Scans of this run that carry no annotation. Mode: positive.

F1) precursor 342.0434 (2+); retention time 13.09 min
mz:50.7612; abundance:49
mz:52.4150; abundance:46
mz:52.9761; abundance:41
mz:55.3822; abundance:47
mz:58.0654; abundance:61
mz:63.4155; abundance:45
mz:63.8519; abundance:41
mz:70.3253; abundance:43
mz:73.0342; abundance:100
mz:73.6018; abundance:44
mz:77.9268; abundance:47
mz:78.6983; abundance:46
mz:80.9620; abundance:53
mz:87.1988; abundance:49
mz:91.1296; abundance:57
mz:94.4777; abundance:57
mz:119.7568; abundance:54
mz:162.9559; abundance:56
mz:169.2620; abundance:64
mz:235.3249; abundance:52
mz:273.1890; abundance:55
mz:292.0276; abundance:60

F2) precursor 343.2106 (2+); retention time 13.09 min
mz:57.0702; abundance:13
mz:111.0076; abundance:5
mz:139.0027; abundance:100
mz:157.0132; abundance:100

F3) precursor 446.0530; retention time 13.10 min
mz:71.0371; abundance:34
mz:73.0341; abundance:13
mz:88.0634; abundance:16
mz:177.0436; abundance:67
mz:179.0406; abundance:100
mz:181.0375; abundance:19

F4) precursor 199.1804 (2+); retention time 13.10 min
mz:58.0654; abundance:33
mz:69.0700; abundance:3
mz:74.0965; abundance:4
mz:98.9613; abundance:2
mz:111.1169; abundance:2
mz:116.9719; abundance:42
mz:123.1168; abundance:17
mz:126.0914; abundance:34
mz:131.9955; abundance:16
mz:134.9587; abundance:3
mz:140.1434; abundance:5
mz:152.9693; abundance:11
mz:157.9746; abundance:10
mz:171.1857; abundance:3
mz:174.9725; abundance:4
mz:175.9852; abundance:40
mz:182.1540; abundance:9
mz:199.1805; abundance:100

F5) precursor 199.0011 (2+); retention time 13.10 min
mz:58.0654; abundance:68
mz:69.0700; abundance:8
mz:74.0964; abundance:9
mz:111.1168; abundance:4
mz:116.9719; abundance:86
mz:123.1169; abundance:36
mz:126.0914; abundance:71
mz:131.9954; abundance:40
mz:134.9587; abundance:8
mz:140.1434; abundance:10
mz:152.9693; abundance:23
mz:157.9746; abundance:25
mz:171.1856; abundance:7
mz:174.9724; abundance:9
mz:175.9852; abundance:100
mz:182.1540; abundance:18

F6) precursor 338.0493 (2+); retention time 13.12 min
mz:53.8280; abundance:9
mz:56.9304; abundance:8
mz:58.2290; abundance:10
mz:60.9923; abundance:9
mz:71.0371; abundance:100
mz:75.1952; abundance:10
mz:85.5509; abundance:9
mz:87.0836; abundance:12
mz:87.2896; abundance:8
mz:90.2733; abundance:9
mz:91.6223; abundance:10
mz:97.9182; abundance:9
mz:102.6539; abundance:10
mz:108.4824; abundance:9
mz:108.8441; abundance:11
mz:110.0826; abundance:10
mz:114.3862; abundance:9
mz:122.7575; abundance:10
mz:128.2901; abundance:11
mz:136.8373; abundance:10
mz:139.0246; abundance:12
mz:139.6835; abundance:11
mz:139.8333; abundance:10
mz:150.6938; abundance:14
mz:154.0863; abundance:15
mz:155.0898; abundance:14
mz:156.0106; abundance:11
mz:177.0435; abundance:20
mz:182.0813; abundance:60
mz:183.0848; abundance:27
mz:190.4638; abundance:11
mz:202.0282; abundance:12
mz:256.2642; abundance:13
mz:317.1207; abundance:11
mz:361.3415; abundance:13

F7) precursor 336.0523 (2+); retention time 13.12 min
mz:60.0273; abundance:15
mz:66.7998; abundance:12
mz:71.0371; abundance:100
mz:91.8628; abundance:12
mz:96.4506; abundance:14
mz:109.4911; abundance:14
mz:137.5646; abundance:14
mz:139.6440; abundance:19
mz:143.1722; abundance:13
mz:177.0440; abundance:22
mz:324.4693; abundance:16
mz:327.7447; abundance:16

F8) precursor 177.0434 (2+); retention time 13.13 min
mz:91.6221; abundance:18
mz:94.8990; abundance:10
mz:116.9719; abundance:7
mz:118.9675; abundance:9
mz:135.9267; abundance:69
mz:153.9368; abundance:100
mz:159.1169; abundance:4
mz:171.9477; abundance:10

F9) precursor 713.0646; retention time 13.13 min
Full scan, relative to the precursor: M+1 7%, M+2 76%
mz:71.0371; abundance:17
mz:73.0341; abundance:4
mz:88.0637; abundance:6
mz:177.0436; abundance:81
mz:179.0406; abundance:100
mz:181.0377; abundance:22
mz:283.0497; abundance:6
mz:285.0466; abundance:21
mz:287.0434; abundance:12
mz:338.0489; abundance:7
mz:340.0466; abundance:5

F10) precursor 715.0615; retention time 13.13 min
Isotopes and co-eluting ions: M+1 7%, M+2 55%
mz:71.0371; abundance:10
mz:88.0637; abundance:7
mz:177.0435; abundance:57
mz:179.0406; abundance:100
mz:181.0376; abundance:38
mz:283.0502; abundance:4
mz:285.0464; abundance:13
mz:287.0434; abundance:15
mz:340.0471; abundance:8

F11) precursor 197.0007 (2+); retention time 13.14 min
mz:70.9579; abundance:12
mz:88.9684; abundance:5
mz:111.9844; abundance:68
mz:129.9951; abundance:23
mz:132.9583; abundance:64
mz:150.9689; abundance:100
mz:155.9743; abundance:81
mz:173.9849; abundance:78

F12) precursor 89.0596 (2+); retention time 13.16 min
mz:51.7429; abundance:2
mz:52.5145; abundance:2
mz:52.7140; abundance:2
mz:58.0290; abundance:3
mz:61.3132; abundance:2
mz:62.3544; abundance:3
mz:65.6747; abundance:2
mz:67.0456; abundance:2
mz:70.3452; abundance:3
mz:72.0444; abundance:5
mz:72.9372; abundance:4
mz:74.7783; abundance:3
mz:75.9391; abundance:3
mz:77.7004; abundance:3
mz:77.9989; abundance:4
mz:80.0872; abundance:3
mz:84.1367; abundance:2
mz:87.0041; abundance:5
mz:89.0597; abundance:100
mz:90.9477; abundance:3
mz:91.6207; abundance:3
mz:91.6233; abundance:3
mz:92.1781; abundance:3
mz:97.4035; abundance:3
mz:104.1650; abundance:3
mz:105.5477; abundance:3

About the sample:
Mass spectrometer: Thermo Exactive Plus Orbitrap
Method: HILIC, positive mode
Run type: blank
Dataset: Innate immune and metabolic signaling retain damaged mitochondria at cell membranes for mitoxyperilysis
